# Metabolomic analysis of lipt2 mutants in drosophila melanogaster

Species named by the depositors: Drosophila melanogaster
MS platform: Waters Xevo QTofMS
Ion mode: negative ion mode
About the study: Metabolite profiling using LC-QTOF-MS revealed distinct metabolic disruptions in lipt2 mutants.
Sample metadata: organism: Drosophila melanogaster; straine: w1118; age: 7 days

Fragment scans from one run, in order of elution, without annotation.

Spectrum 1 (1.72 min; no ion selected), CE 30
181.07 / 0.14
180.07 / 0.43
172.83 / 0.24
170.85 / 0.14
156.99 / 0.24
142.97 / 0.33
141.01 / 0.49
132.95 / 0.14
131.10 / 0.14
130.09 / 0.19
120.93 / 0.14
119.05 / 0.24
118.93 / 0.14
116.93 / 0.86
110.90 / 0.14
108.90 / 0.29
93.04 / 0.14
59.02 / 1.00

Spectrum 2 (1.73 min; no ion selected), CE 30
217.01 / 0.64
202.98 / 0.40
180.06 / 0.36
156.99 / 0.45
142.99 / 0.27
141.01 / 0.45
132.95 / 0.27
130.08 / 0.55
126.99 / 0.27
119.05 / 0.82
116.93 / 1.00
110.91 / 0.36
108.91 / 0.35
99.93 / 0.36
94.93 / 0.45
92.94 / 0.42
78.96 / 0.27
59.02 / 1.00

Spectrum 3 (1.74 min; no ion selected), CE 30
218.02 / 0.22
217.00 / 0.56
180.07 / 0.67
170.84 / 0.28
163.04 / 0.42
141.02 / 0.22
134.89 / 0.39
130.09 / 0.22
127.00 / 0.28
116.97 / 0.17
116.93 / 0.94
110.90 / 0.17
99.92 / 0.28
94.93 / 0.17
92.93 / 0.50
78.95 / 0.33
72.01 / 0.22
59.02 / 1.00

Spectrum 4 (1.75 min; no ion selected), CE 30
218.02 / 0.25
217.01 / 0.37
180.06 / 0.81
163.04 / 0.25
161.05 / 0.25
156.99 / 0.38
142.92 / 0.23
141.02 / 0.41
134.90 / 0.25
130.09 / 0.25
127.00 / 0.19
119.05 / 0.48
116.93 / 0.75
108.90 / 0.25
100.93 / 0.19
99.92 / 0.50
92.93 / 0.19
59.01 / 1.00

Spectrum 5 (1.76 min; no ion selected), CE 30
218.03 / 0.27
217.00 / 0.67
180.07 / 0.47
163.05 / 0.27
159.00 / 0.20
156.99 / 0.56
141.02 / 0.60
140.11 / 0.20
130.09 / 0.27
127.00 / 0.20
119.06 / 0.23
118.93 / 0.20
116.95 / 0.53
108.91 / 0.33
99.93 / 0.40
92.93 / 0.29
78.96 / 0.20
59.02 / 1.00

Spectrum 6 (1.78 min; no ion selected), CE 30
257.16 / 0.49
217.01 / 0.79
202.99 / 0.29
181.07 / 0.29
180.06 / 0.57
163.04 / 0.29
134.89 / 0.43
132.95 / 0.29
131.09 / 0.36
130.09 / 0.86
127.00 / 0.38
119.04 / 0.29
118.93 / 0.36
116.93 / 1.00
110.90 / 0.29
110.02 / 0.29
99.92 / 0.50
59.01 / 0.57

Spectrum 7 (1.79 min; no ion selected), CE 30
257.15 / 0.17
243.06 / 0.22
239.15 / 0.19
218.03 / 0.26
181.07 / 0.17
180.06 / 0.30
156.99 / 0.19
141.02 / 0.35
130.09 / 0.83
116.93 / 0.65
110.03 / 0.22
102.96 / 0.13
99.92 / 0.22
94.93 / 0.13
92.93 / 0.26
78.96 / 0.28
72.95 / 0.13
59.02 / 1.00

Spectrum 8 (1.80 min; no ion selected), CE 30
239.14 / 0.19
217.01 / 0.38
192.96 / 0.24
180.06 / 0.29
174.98 / 0.29
170.83 / 0.19
156.99 / 0.38
134.90 / 0.19
131.10 / 0.19
130.09 / 0.71
127.01 / 0.19
124.01 / 0.14
119.05 / 0.14
116.93 / 0.71
110.91 / 0.24
108.90 / 0.19
78.96 / 0.29
59.02 / 1.00

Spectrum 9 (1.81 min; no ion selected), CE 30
288.07 / 0.21
257.16 / 0.17
217.00 / 0.26
180.06 / 0.53
173.02 / 0.18
156.98 / 0.26
141.02 / 0.26
130.09 / 1.00
119.05 / 0.21
117.93 / 0.21
116.93 / 1.00
111.02 / 0.17
110.90 / 0.16
108.89 / 0.21
101.05 / 0.16
99.92 / 0.26
92.93 / 0.37
59.02 / 0.79

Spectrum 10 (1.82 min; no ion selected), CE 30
219.04 / 0.14
218.03 / 0.18
217.00 / 0.50
180.07 / 0.14
173.03 / 0.14
163.04 / 0.21
156.98 / 0.14
141.01 / 0.17
134.90 / 0.14
130.09 / 1.00
127.00 / 0.28
119.05 / 0.22
118.92 / 0.14
116.93 / 0.53
110.90 / 0.14
99.93 / 0.21
92.93 / 0.14
59.02 / 0.55

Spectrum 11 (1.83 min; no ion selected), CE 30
243.06 / 0.28
218.01 / 0.22
217.00 / 0.44
200.06 / 0.22
180.07 / 0.44
156.99 / 0.33
141.01 / 0.22
134.89 / 0.22
132.95 / 0.22
131.09 / 0.28
130.09 / 0.82
119.05 / 0.39
118.93 / 0.22
116.93 / 0.67
111.03 / 0.22
108.90 / 0.22
102.96 / 0.19
59.01 / 1.00

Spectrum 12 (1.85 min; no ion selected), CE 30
217.00 / 0.33
180.07 / 0.63
175.00 / 0.15
168.04 / 0.15
156.99 / 0.28
141.02 / 0.35
135.03 / 0.15
134.90 / 0.15
131.08 / 0.15
130.09 / 0.75
128.04 / 0.15
119.05 / 0.15
116.92 / 0.55
110.90 / 0.20
108.90 / 0.25
102.06 / 0.20
60.02 / 0.15
59.01 / 1.00
